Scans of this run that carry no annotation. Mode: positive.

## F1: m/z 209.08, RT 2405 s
DOMINANT (>40%)	149.0449	167.0504	191.0238
MINOR (<10%)	139.1731	151.0976	153.1474

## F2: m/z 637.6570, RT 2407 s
DOMINANT (>40%)	326.3591	581.3290
INTERMEDIATE (10-40%)	582.3091
MINOR (<10%)	563.5483	579.5596	580.6954	592.6005	619.5937	620.6089	628.9620

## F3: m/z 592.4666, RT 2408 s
DOMINANT (>40%)	104.1063	592.4672
INTERMEDIATE (10-40%)	184.0726
MINOR (<10%)	124.9992

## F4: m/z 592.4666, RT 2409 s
DOMINANT (>40%)	531.3439	536.4047	574.4949
INTERMEDIATE (10-40%)	184.0918	491.3095	515.4482	532.4839	533.4980	534.5095	575.3946

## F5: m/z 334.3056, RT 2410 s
DOMINANT (>40%)	334.3066
INTERMEDIATE (10-40%)	278.0927
MINOR (<10%)	106.0520	159.0827	167.9363	203.9350	284.1750

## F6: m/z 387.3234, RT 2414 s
DOMINANT (>40%)	201.1350
INTERMEDIATE (10-40%)	219.1268
MINOR (<10%)	173.1189	202.1839	217.1247	243.2390	331.1585	369.3164	370.3835

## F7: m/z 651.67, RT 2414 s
DOMINANT (>40%)	539.2525	595.3155
MINOR (<10%)	483.1901	549.2742	605.3367

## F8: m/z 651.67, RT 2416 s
DOMINANT (>40%)	595.2926
INTERMEDIATE (10-40%)	326.3398	539.2567	596.3094
MINOR (<10%)	540.3292	605.3688

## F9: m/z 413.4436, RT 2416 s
DOMINANT (>40%)	301.1394
INTERMEDIATE (10-40%)	171.0046	189.0152	302.1431
MINOR (<10%)	109.1008	175.1113	203.1415	245.1518	395.3253	395.4104

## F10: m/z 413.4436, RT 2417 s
DOMINANT (>40%)	301.1279	395.3460	396.3802
INTERMEDIATE (10-40%)	217.2558	267.2740	353.4139	357.4184	366.3482	367.3104	377.2440

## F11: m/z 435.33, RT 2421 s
DOMINANT (>40%)	417.4029
INTERMEDIATE (10-40%)	85.0736	127.1135	141.1127	276.2288	277.2336	290.1977	291.2161	295.3231	377.4332

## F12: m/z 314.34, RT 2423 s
DOMINANT (>40%)	297.3046
MINOR (<10%)	103.0994	183.1674	200.1815	205.2407	229.2627	268.2129	269.0210	278.3362	303.0986

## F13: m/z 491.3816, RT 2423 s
DOMINANT (>40%)	473.5033
INTERMEDIATE (10-40%)	433.5072
MINOR (<10%)	123.0759	151.1596	431.4451	435.1939	445.4555	455.3679	474.5053	482.9408

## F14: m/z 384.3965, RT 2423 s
DOMINANT (>40%)	323.3292	366.3711
INTERMEDIATE (10-40%)	310.3089	328.3557
MINOR (<10%)	97.1001	170.1404	254.2497	324.3603	342.3687	342.9208

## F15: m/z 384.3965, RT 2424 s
DOMINANT (>40%)	366.3586
INTERMEDIATE (10-40%)	323.3168	367.3220
MINOR (<10%)	310.3348	324.3563	328.3315	342.3854	356.4065

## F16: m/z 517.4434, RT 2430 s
DOMINANT (>40%)	405.3033	517.4413
INTERMEDIATE (10-40%)	363.3214	502.3733
MINOR (<10%)	406.3130	445.3086	461.4032	499.4505	503.4169

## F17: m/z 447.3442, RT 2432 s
DOMINANT (>40%)	141.1544	289.1604	307.1935	391.2463	429.4400
INTERMEDIATE (10-40%)	389.4373	430.3738
MINOR (<10%)	149.0849	363.4322	431.2733

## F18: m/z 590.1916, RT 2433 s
DOMINANT (>40%)	571.4968	572.5519	573.5002
INTERMEDIATE (10-40%)	181.1001	309.3270	530.4468	531.5307	532.4304
MINOR (<10%)	502.4959	555.4960

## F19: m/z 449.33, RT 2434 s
DOMINANT (>40%)	431.3448
INTERMEDIATE (10-40%)	165.1546	393.2691	413.4308	432.3007
MINOR (<10%)	123.1642	183.0661	389.4317	391.3411	419.3678

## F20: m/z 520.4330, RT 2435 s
DOMINANT (>40%)	227.1992	228.2726	237.1136	264.2665	330.0506	377.3325	465.4769
INTERMEDIATE (10-40%)	169.1191	289.3035	507.6201

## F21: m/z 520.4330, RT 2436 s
DOMINANT (>40%)	502.6016	503.5603
INTERMEDIATE (10-40%)	407.2943	464.4667	475.4364
MINOR (<10%)	185.2141	406.4503	461.6906	465.4684	488.5167

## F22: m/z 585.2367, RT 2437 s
DOMINANT (>40%)	568.0712
INTERMEDIATE (10-40%)	211.1479	339.9917

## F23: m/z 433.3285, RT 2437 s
DOMINANT (>40%)	127.0992	141.1233	275.0735	289.1716
INTERMEDIATE (10-40%)	99.0991	293.1669	307.1715
MINOR (<10%)	149.0734	167.0746	415.4809

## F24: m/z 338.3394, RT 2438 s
DOMINANT (>40%)	303.3116	321.3059
MINOR (<10%)	184.1605	198.2160	212.1735	226.2201	240.2651	254.2364	268.2730	282.2670

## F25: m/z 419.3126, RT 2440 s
DOMINANT (>40%)	127.0823	275.1071
INTERMEDIATE (10-40%)	149.0437	261.1555	289.1284	293.2132	401.4046
MINOR (<10%)	71.0831	141.1521	279.2721

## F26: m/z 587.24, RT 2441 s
DOMINANT (>40%)	570.0552
INTERMEDIATE (10-40%)	211.2086	250.2426
MINOR (<10%)	212.2717	340.0556	341.0783	342.0709	458.3593	567.9368	568.6332

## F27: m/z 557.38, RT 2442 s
DOMINANT (>40%)	445.2477	501.3103	557.3723
MINOR (<10%)	123.0801	160.1505	341.7959	342.7430	483.2977

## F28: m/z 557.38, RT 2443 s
DOMINANT (>40%)	501.2909
INTERMEDIATE (10-40%)	539.4429	540.4877
MINOR (<10%)	292.1334	445.3448	475.5017	484.7037	497.3480	538.5922	549.1578

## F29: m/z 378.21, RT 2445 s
DOMINANT (>40%)	99.0439	109.1004	348.3238
INTERMEDIATE (10-40%)	95.0843	108.9951	122.8898	251.1064	252.8050	294.0299	334.3829

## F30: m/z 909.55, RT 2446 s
DOMINANT (>40%)	283.0176
INTERMEDIATE (10-40%)	227.1994	627.5306	649.5132	909.5391
MINOR (<10%)	199.1685	255.2307	265.0077	341.3031	667.5239

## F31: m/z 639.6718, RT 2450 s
DOMINANT (>40%)	583.3504	621.5032
INTERMEDIATE (10-40%)	314.3220	576.6092	581.5350	582.3575	584.3876	603.8259	622.5001	631.4874

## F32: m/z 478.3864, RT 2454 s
DOMINANT (>40%)	433.3399
MINOR (<10%)	434.1099	460.5257	461.4444

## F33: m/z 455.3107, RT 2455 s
DOMINANT (>40%)	399.1724	413.4886	437.4531	438.3408
INTERMEDIATE (10-40%)	245.2169	267.2519	287.2229	315.2271	329.2401	436.4962

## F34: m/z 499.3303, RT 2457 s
DOMINANT (>40%)	443.2684
INTERMEDIATE (10-40%)	387.2061	499.3306

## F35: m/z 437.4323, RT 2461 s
DOMINANT (>40%)	109.1015	123.1543	151.1336	193.1388	401.3950	419.3896
INTERMEDIATE (10-40%)	125.1111	137.0778	165.1713	381.2823

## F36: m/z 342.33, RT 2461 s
DOMINANT (>40%)	311.2928
MINOR (<10%)	296.3298	324.3605

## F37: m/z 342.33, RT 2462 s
DOMINANT (>40%)	311.2949	325.3933
MINOR (<10%)	312.2549

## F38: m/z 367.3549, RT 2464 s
DOMINANT (>40%)	349.3811
INTERMEDIATE (10-40%)	227.2190	241.2756	255.1854	269.3125	283.2541	297.3656	311.3380	331.3557
MINOR (<10%)	213.1585

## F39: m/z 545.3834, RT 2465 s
DOMINANT (>40%)	489.4384	500.3978	527.4875
INTERMEDIATE (10-40%)	471.4680	487.4425	488.7229	502.3221	528.4383
MINOR (<10%)	459.4157	509.5072

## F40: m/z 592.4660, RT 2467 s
DOMINANT (>40%)	104.1063	592.4674
INTERMEDIATE (10-40%)	184.0725
MINOR (<10%)	124.9992

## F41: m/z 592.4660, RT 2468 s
DOMINANT (>40%)	574.5017
INTERMEDIATE (10-40%)	184.1134	515.4799	531.4064	532.5380	533.5001	536.2328	575.5528
MINOR (<10%)	391.3360	534.6107

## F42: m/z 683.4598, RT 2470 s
DOMINANT (>40%)	624.5106	666.2663
INTERMEDIATE (10-40%)	314.3465	429.1781	625.4706	665.3638
MINOR (<10%)	309.2270	567.4986	571.5350	647.6573

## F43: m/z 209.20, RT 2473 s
DOMINANT (>40%)	149.0393	167.0051	191.0602
MINOR (<10%)	153.1610	182.1982

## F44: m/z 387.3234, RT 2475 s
DOMINANT (>40%)	201.1597
INTERMEDIATE (10-40%)	219.1176	243.2192	369.3842
MINOR (<10%)	173.1010	202.1604	203.1132	217.1396	331.1589	370.3164

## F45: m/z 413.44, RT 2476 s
DOMINANT (>40%)	301.1948	395.3527
INTERMEDIATE (10-40%)	245.2402	255.1975	283.2525	287.2437	339.0836	357.2876	366.4314	396.3345

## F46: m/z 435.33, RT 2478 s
DOMINANT (>40%)	377.4483	417.3954
INTERMEDIATE (10-40%)	127.0900	140.9986	276.2120	277.2171	289.1293	290.1845	291.1869	399.4087

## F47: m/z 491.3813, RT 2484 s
DOMINANT (>40%)	473.4890
INTERMEDIATE (10-40%)	431.3473	433.4997	435.2918
MINOR (<10%)	137.1080	445.5281	446.4219	455.5564	472.4948	482.9169

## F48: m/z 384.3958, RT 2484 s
DOMINANT (>40%)	323.3288	366.3707
INTERMEDIATE (10-40%)	310.3084	324.3610
MINOR (<10%)	143.9970	248.9909	272.2937	328.3571	342.3704	354.3709

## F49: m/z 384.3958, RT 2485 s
DOMINANT (>40%)	366.3988

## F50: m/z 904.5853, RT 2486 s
DOMINANT (>40%)	817.5515	819.7071	869.6525	886.8956	887.8145
INTERMEDIATE (10-40%)	286.9962	300.3723	813.4691	818.7310	841.6280

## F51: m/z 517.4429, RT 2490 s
DOMINANT (>40%)	405.3370
INTERMEDIATE (10-40%)	363.3391	502.4427
MINOR (<10%)	445.4296

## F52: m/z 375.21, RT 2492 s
DOMINANT (>40%)	375.2063
INTERMEDIATE (10-40%)	319.1442
MINOR (<10%)	263.0819

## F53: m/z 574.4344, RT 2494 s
DOMINANT (>40%)	556.4902
INTERMEDIATE (10-40%)	420.4910	476.4467	487.3633	518.5032	555.7876	557.5140	563.1127
MINOR (<10%)	514.5231	516.5363

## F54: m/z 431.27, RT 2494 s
DOMINANT (>40%)	319.1443	375.2064
INTERMEDIATE (10-40%)	314.3403
MINOR (<10%)	118.1221	149.0227	263.0817	431.2732

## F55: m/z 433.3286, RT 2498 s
DOMINANT (>40%)	85.1159	127.1094	141.0800	275.0644	289.0614
INTERMEDIATE (10-40%)	99.0802	149.0645	293.1542	307.1703
MINOR (<10%)	415.4024

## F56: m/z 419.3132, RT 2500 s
DOMINANT (>40%)	149.0227	149.0590
INTERMEDIATE (10-40%)	109.1009	123.1160
MINOR (<10%)	95.0854	97.1004	111.1160	137.1321	361.3517	401.3416

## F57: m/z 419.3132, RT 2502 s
DOMINANT (>40%)	127.0595	275.0955
INTERMEDIATE (10-40%)	85.1068	148.9959	261.1221	289.1375	293.1421	401.2990
MINOR (<10%)	113.1362	363.0865

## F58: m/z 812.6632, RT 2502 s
DOMINANT (>40%)	326.3401	375.2061
INTERMEDIATE (10-40%)	184.0724	207.9971	319.1440	431.2683
MINOR (<10%)	95.0849	120.9655	487.3312	605.5488

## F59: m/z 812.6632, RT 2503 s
DOMINANT (>40%)	326.3682	487.3567	627.6047
INTERMEDIATE (10-40%)	431.2764
MINOR (<10%)	207.9702	487.9661	605.5953	725.5721

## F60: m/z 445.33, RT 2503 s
DOMINANT (>40%)	132.1377
INTERMEDIATE (10-40%)	149.0227	193.0851	314.3401
MINOR (<10%)	139.1478	149.0590	333.2722	377.3169	389.1823	427.3537

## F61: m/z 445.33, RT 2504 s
DOMINANT (>40%)	132.1014	139.1040	141.1163	289.0953	307.2039	427.3763
INTERMEDIATE (10-40%)	287.2026	305.2148	333.3561	429.1632

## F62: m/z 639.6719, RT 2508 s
DOMINANT (>40%)	583.3779	621.5959
INTERMEDIATE (10-40%)	353.2818	527.1451	551.8344	581.5067	584.4650	607.6816	622.6609	630.6176

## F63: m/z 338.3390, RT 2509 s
DOMINANT (>40%)	303.3633	321.3614
INTERMEDIATE (10-40%)	320.3725
MINOR (<10%)	97.1026	212.2064	226.0509	240.2927	254.2807	268.3129	282.2931

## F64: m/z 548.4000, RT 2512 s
DOMINANT (>40%)	210.1843	376.3918	394.4022	548.4051
INTERMEDIATE (10-40%)	211.1877	227.2108	474.3681	530.3937
MINOR (<10%)	228.2144	530.4899

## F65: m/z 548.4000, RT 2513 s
DOMINANT (>40%)	530.4138
INTERMEDIATE (10-40%)	394.4099	531.4402
MINOR (<10%)	210.1840	211.2006	227.2650	376.4433	395.4609	503.3842	505.4265

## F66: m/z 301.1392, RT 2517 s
DOMINANT (>40%)	283.2544
INTERMEDIATE (10-40%)	197.1734	213.2655	241.2272	245.1895	255.2266	265.1677	284.2773
MINOR (<10%)	139.0726	147.0936

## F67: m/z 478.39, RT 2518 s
DOMINANT (>40%)	433.3040
INTERMEDIATE (10-40%)	460.3633
MINOR (<10%)	461.4441

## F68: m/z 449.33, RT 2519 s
DOMINANT (>40%)	431.3732
INTERMEDIATE (10-40%)	123.1583	391.4092	413.4921
MINOR (<10%)	165.1782	308.3415	309.2553	389.3403	393.3517	432.3521

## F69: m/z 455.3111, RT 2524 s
DOMINANT (>40%)	399.2918	437.4040
INTERMEDIATE (10-40%)	216.2739	315.2378	329.1292	385.3656	413.4087	419.4535	436.7519	438.3410

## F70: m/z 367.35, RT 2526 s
DOMINANT (>40%)	349.3404
INTERMEDIATE (10-40%)	255.1818	311.2190
MINOR (<10%)	123.0880	241.2008	269.3124	283.2446	297.3294	309.3228	331.2736

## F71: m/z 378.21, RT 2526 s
DOMINANT (>40%)	95.0849	268.2982	294.3147	320.3293	330.0116
INTERMEDIATE (10-40%)	281.2009	321.2854

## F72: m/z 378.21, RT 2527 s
DOMINANT (>40%)	360.3124
INTERMEDIATE (10-40%)	97.1040	99.1190	115.1059	123.1093	248.2367	294.1928	333.3632	348.3899	361.3190

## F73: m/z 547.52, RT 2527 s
DOMINANT (>40%)	210.1842	227.2108
INTERMEDIATE (10-40%)	530.4902	547.5181

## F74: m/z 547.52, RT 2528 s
DOMINANT (>40%)	530.5161
INTERMEDIATE (10-40%)	210.1885	394.4508
MINOR (<10%)	227.1791	529.6345

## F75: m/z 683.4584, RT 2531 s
DOMINANT (>40%)	370.4530	665.5142	666.4483
INTERMEDIATE (10-40%)	264.2705	265.2635	502.6926	503.6071	571.6038	625.7376	638.7176

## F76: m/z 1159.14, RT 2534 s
DOMINANT (>40%)	296.9997	551.9144	579.2888	706.1997	793.9663	831.6632	987.8155	997.0142	1106.1598	1141.8434

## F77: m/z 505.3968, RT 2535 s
DOMINANT (>40%)	487.4767
INTERMEDIATE (10-40%)	449.3099	469.4879	488.3543
MINOR (<10%)	377.4485	389.6511	407.4911	448.3554	459.5261	496.7862

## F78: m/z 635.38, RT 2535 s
DOMINANT (>40%)	401.1853	457.2479	579.3198
INTERMEDIATE (10-40%)	523.2582	635.3828
MINOR (<10%)	161.0952	345.1227	373.1558	429.2163	513.3098

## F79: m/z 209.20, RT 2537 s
DOMINANT (>40%)	209.2004
MINOR (<10%)	100.1115	139.1224	149.0227	153.1378	182.1897

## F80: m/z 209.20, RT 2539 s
DOMINANT (>40%)	149.0018	167.0549	191.0213
MINOR (<10%)	113.1265	137.0910	163.2112	165.1715	173.2253	181.2173	182.2142

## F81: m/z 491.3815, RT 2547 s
DOMINANT (>40%)	473.4390
INTERMEDIATE (10-40%)	431.4069	433.4682
MINOR (<10%)	403.4050	435.4341	445.4777	446.3881	455.5577	474.3288	483.0462

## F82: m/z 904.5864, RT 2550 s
DOMINANT (>40%)	645.6215	817.7226	886.9252	887.8491
INTERMEDIATE (10-40%)	283.0704	286.9889	761.6351	806.8308	869.7153	886.1014

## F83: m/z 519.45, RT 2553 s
DOMINANT (>40%)	407.3513	519.4493
INTERMEDIATE (10-40%)	406.3483	501.4959	504.4824
MINOR (<10%)	363.3628	364.3286	365.4291	405.4012	447.4022

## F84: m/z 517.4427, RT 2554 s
DOMINANT (>40%)	405.3079	517.4364
INTERMEDIATE (10-40%)	363.3112	502.4183
MINOR (<10%)	445.4457

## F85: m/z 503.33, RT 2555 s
DOMINANT (>40%)	391.2010	447.2633
INTERMEDIATE (10-40%)	363.1701	503.3247
MINOR (<10%)	307.1078	335.1394	364.3234	419.2324

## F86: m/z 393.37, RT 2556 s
DOMINANT (>40%)	123.1162	393.3694
INTERMEDIATE (10-40%)	95.0847	97.1004	109.1004	111.1161	137.1317	151.1474	183.1371	375.3599

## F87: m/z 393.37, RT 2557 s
DOMINANT (>40%)	375.3691
INTERMEDIATE (10-40%)	295.3011	337.3127	357.4154	376.3101
MINOR (<10%)	239.2291	253.2205	267.2605	281.2135	323.3149

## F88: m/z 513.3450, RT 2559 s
DOMINANT (>40%)	457.2838
INTERMEDIATE (10-40%)	401.2216	513.3463
MINOR (<10%)	345.1595

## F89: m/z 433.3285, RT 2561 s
DOMINANT (>40%)	127.1079	141.1094	275.1317	289.1122
INTERMEDIATE (10-40%)	85.1205	99.1027	149.0263	293.1896	307.2785
MINOR (<10%)	415.4472

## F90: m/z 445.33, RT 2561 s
DOMINANT (>40%)	132.1376
INTERMEDIATE (10-40%)	149.0226	314.3401	389.2207
MINOR (<10%)	97.1005	105.0328	149.0589	193.0851	333.2737	427.3560

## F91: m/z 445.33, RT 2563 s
DOMINANT (>40%)	132.0738	139.0779	141.1030	289.1591	307.1832	314.3424	427.4233
INTERMEDIATE (10-40%)	287.0909	389.1816	429.1284

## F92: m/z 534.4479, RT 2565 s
DOMINANT (>40%)	516.5296
INTERMEDIATE (10-40%)	476.6645	478.3644	479.3149	489.4159	498.4350	499.4039	517.3376	518.5569
MINOR (<10%)	488.4156

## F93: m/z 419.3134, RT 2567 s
DOMINANT (>40%)	127.1146	149.0339	275.0995	401.3939
INTERMEDIATE (10-40%)	113.1544	261.2375	289.1654	293.1772	363.0966	402.4202

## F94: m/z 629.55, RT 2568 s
DOMINANT (>40%)	315.3506	341.3488
INTERMEDIATE (10-40%)	314.3516	316.3905	342.3605	517.4515	611.5440
MINOR (<10%)	271.3225	343.3616	345.3434

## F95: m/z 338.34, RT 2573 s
DOMINANT (>40%)	303.2980	321.3206
INTERMEDIATE (10-40%)	254.2507	268.2953
MINOR (<10%)	184.2014	198.2460	212.1870	282.2816	296.3238	320.3383

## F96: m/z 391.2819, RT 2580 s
DOMINANT (>40%)	148.9883	279.0912
INTERMEDIATE (10-40%)	113.0979	166.9818	261.0540	373.3256
MINOR (<10%)	205.1853	279.7097	335.3538

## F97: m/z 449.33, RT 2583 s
DOMINANT (>40%)	141.1544	142.1483	308.1873	309.2444	431.3750
INTERMEDIATE (10-40%)	289.1656	290.2439	291.2606	307.3274	391.3945

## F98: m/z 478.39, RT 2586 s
DOMINANT (>40%)	433.2329
INTERMEDIATE (10-40%)	460.3745	461.3993
MINOR (<10%)	209.1844	210.1442

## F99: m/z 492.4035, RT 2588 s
DOMINANT (>40%)	448.3490	475.4429
INTERMEDIATE (10-40%)	447.3165
MINOR (<10%)	138.0456	169.2047	433.4095	435.3271	437.3345	457.5279	476.4733

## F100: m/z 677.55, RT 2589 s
DOMINANT (>40%)	184.0725
INTERMEDIATE (10-40%)	185.0760	186.0768
MINOR (<10%)	124.9991

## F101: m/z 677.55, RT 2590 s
DOMINANT (>40%)	184.0365
INTERMEDIATE (10-40%)	185.0696	186.0721	659.6046
MINOR (<10%)	555.5377	619.5738	621.4550	660.5912

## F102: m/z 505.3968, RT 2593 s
DOMINANT (>40%)	449.3522	487.3960	488.5289
INTERMEDIATE (10-40%)	213.1665	336.1794	347.1828	469.5175	475.9637	489.7155
MINOR (<10%)	473.4020

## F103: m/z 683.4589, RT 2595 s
DOMINANT (>40%)	370.3948	665.6658	666.4854	683.4512
INTERMEDIATE (10-40%)	314.3314	571.5873	625.5968
MINOR (<10%)	497.4856	627.5674	648.3816

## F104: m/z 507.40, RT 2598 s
DOMINANT (>40%)	489.5182
INTERMEDIATE (10-40%)	471.4994
MINOR (<10%)	151.1711	447.3946	461.4731	490.4927

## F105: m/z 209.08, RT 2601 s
DOMINANT (>40%)	149.0861	167.1200	191.1475
MINOR (<10%)	133.1441	151.0736	163.1539	165.1445

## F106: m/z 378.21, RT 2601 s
DOMINANT (>40%)	95.0845	99.0436	139.8223	210.0448	232.8920	274.8467	349.8068	351.2535

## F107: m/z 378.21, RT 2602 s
DOMINANT (>40%)	360.3374	361.2451
INTERMEDIATE (10-40%)	99.1354	101.0720	113.1105	123.0754	141.1493	248.2337	322.3200
MINOR (<10%)	231.1068

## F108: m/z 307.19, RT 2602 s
DOMINANT (>40%)	149.0226
INTERMEDIATE (10-40%)	251.0456
MINOR (<10%)	96.0487	109.1003	123.1149	144.0616	188.7823	217.2224	307.1857

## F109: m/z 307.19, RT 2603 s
DOMINANT (>40%)	149.0440	167.0463
INTERMEDIATE (10-40%)	71.0825	289.1915
MINOR (<10%)	181.2154	191.2144	245.1244	251.0795	271.3026	290.1073

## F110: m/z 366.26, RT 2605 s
DOMINANT (>40%)	284.2574	348.3925
INTERMEDIATE (10-40%)	268.3359	296.2362	305.8592	307.1437	308.2877	310.2251	311.1498	349.3319

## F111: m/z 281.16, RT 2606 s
DOMINANT (>40%)	206.1122	207.0759	263.2541
INTERMEDIATE (10-40%)	150.0220	151.1896	205.1722	245.2525
MINOR (<10%)	149.1828	165.1382	235.1629

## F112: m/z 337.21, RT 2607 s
DOMINANT (>40%)	319.3171
INTERMEDIATE (10-40%)	85.0276	95.1170	123.1601	151.1960	267.2756	281.3133
MINOR (<10%)	137.1766	249.2585	279.1719

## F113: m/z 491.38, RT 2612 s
DOMINANT (>40%)	473.4362
MINOR (<10%)	123.1636	375.3871	431.3969	433.5137	434.5228	445.5072	446.4628	455.4553	474.4863

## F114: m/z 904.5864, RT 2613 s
DOMINANT (>40%)	471.4567	607.3256	645.5062	817.5549	886.6585	887.7625
INTERMEDIATE (10-40%)	768.8943	837.4276	844.6747	878.9285

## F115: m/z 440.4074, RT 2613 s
DOMINANT (>40%)	340.3192	440.4077
INTERMEDIATE (10-40%)	283.2617	300.2880
MINOR (<10%)	123.1163	384.3447

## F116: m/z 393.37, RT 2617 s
DOMINANT (>40%)	95.0848	109.1005	111.1161	123.1162	137.1319	151.1475	183.1372	375.3604	393.3698
INTERMEDIATE (10-40%)	165.1631

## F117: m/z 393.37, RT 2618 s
DOMINANT (>40%)	375.3259
INTERMEDIATE (10-40%)	267.1989	281.1877	295.2103	309.2833	323.2312	357.4083	376.2591
MINOR (<10%)	239.1649	347.3531

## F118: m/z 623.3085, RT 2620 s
DOMINANT (>40%)	567.3696	606.1534
INTERMEDIATE (10-40%)	267.1764	321.9873
MINOR (<10%)	511.3112	566.7546	604.9525

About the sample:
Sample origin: Homo sapiens
Acquired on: LTQ Orbitrap Velos
Study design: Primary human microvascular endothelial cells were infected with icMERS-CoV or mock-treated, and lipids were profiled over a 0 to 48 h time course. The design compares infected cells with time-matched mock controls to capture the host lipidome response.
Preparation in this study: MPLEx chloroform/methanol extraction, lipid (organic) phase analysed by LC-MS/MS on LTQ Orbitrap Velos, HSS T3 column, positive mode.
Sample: time: 12 h; method: lipidomics, positive mode, HSS T3 column, LTQ Orbitrap Velos; extract: MPLEx chloroform phase (lipids); material: primary human microvascular endothelial cells; treatment: mock infection
Title: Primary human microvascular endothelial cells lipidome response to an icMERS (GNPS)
